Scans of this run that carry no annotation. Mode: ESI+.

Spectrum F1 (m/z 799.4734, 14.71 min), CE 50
654.371 100
767.448 82

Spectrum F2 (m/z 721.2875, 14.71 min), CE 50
407.783 100
421.452 97

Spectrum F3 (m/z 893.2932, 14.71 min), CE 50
439.203 95
552.139 98
802.593 100

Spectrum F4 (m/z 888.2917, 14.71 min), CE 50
110.071 100
120.081 75
133.867 39
153.090 43
218.232 44
587.853 48

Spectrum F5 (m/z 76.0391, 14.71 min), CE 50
57.118 48
76.039 100

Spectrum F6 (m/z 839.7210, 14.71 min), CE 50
100.722 36
110.071 100
120.081 41
212.814 27
228.433 37

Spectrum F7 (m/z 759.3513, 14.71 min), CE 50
473.418 96
660.511 100

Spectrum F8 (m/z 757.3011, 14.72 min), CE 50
606.004 100

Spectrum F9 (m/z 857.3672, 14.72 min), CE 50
563.992 89
777.148 100

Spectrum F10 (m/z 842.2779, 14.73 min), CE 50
841.570 100
842.389 91
1054.575 86
1196.621 94
1246.841 84
3649.973 84

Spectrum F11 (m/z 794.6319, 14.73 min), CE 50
110.072 95
121.068 90
160.848 88
168.596 100
170.480 90
228.437 93
236.395 96

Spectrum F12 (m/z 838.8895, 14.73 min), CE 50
110.071 100
120.081 63
151.060 34
177.963 29
388.997 33
619.048 36
831.437 35

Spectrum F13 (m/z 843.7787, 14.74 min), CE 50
467.183 84
654.361 100
759.899 83
767.451 89
831.467 85

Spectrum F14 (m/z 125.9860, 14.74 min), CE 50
84.960 66
108.035 42
108.044 100

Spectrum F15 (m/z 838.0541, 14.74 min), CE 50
110.071 100
132.117 48
313.289 44
468.694 43
481.749 47

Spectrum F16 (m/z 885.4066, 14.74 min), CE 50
451.669 100
493.784 96

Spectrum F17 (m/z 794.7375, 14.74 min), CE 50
110.452 88
381.993 100
450.001 100

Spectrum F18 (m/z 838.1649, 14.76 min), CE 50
91.048 68
110.071 100
129.103 72
563.765 67
571.854 70

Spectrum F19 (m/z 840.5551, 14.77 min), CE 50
460.447 56
654.368 100
758.716 56
791.773 77

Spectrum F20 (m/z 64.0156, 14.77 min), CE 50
41.767 100

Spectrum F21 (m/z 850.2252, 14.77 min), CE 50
482.689 94
709.405 100

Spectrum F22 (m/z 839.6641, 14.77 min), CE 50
110.072 100
129.103 55
304.013 36
339.145 35

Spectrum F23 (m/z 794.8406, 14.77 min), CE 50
174.839 100
219.832 87
309.079 88
402.944 86

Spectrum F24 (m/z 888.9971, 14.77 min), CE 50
110.072 100
120.080 39
129.102 39
131.266 22
152.435 21
210.686 23

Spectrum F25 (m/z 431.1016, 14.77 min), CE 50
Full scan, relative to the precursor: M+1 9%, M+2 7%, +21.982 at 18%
81.986 34
84.045 75
115.837 36
126.035 58
130.050 89
177.033 100
191.932 31
198.049 29
211.932 33
231.044 72
283.056 32
302.059 34

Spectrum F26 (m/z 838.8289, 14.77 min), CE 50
95.115 37
110.071 100
129.103 39
172.973 47
370.248 40
426.670 49
526.953 38

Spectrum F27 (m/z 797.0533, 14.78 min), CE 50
400.160 24
467.189 52
524.251 23
532.899 22
538.227 22
553.305 29
654.354 100
655.358 22
749.440 21
761.429 23
767.442 75
768.435 25
772.932 25
794.158 28

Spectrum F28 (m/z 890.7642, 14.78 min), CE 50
467.190 29
538.232 24
553.315 33
654.361 96
655.353 25
656.370 31
749.451 32
767.435 100
768.449 38
772.429 41
772.924 24
820.487 40
866.513 40
867.497 26

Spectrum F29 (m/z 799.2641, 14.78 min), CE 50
400.155 64
646.873 58
654.355 100
767.448 79
794.482 85

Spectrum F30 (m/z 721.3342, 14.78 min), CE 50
649.712 100

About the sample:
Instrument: Thermo Orbitrap Exploris 240
This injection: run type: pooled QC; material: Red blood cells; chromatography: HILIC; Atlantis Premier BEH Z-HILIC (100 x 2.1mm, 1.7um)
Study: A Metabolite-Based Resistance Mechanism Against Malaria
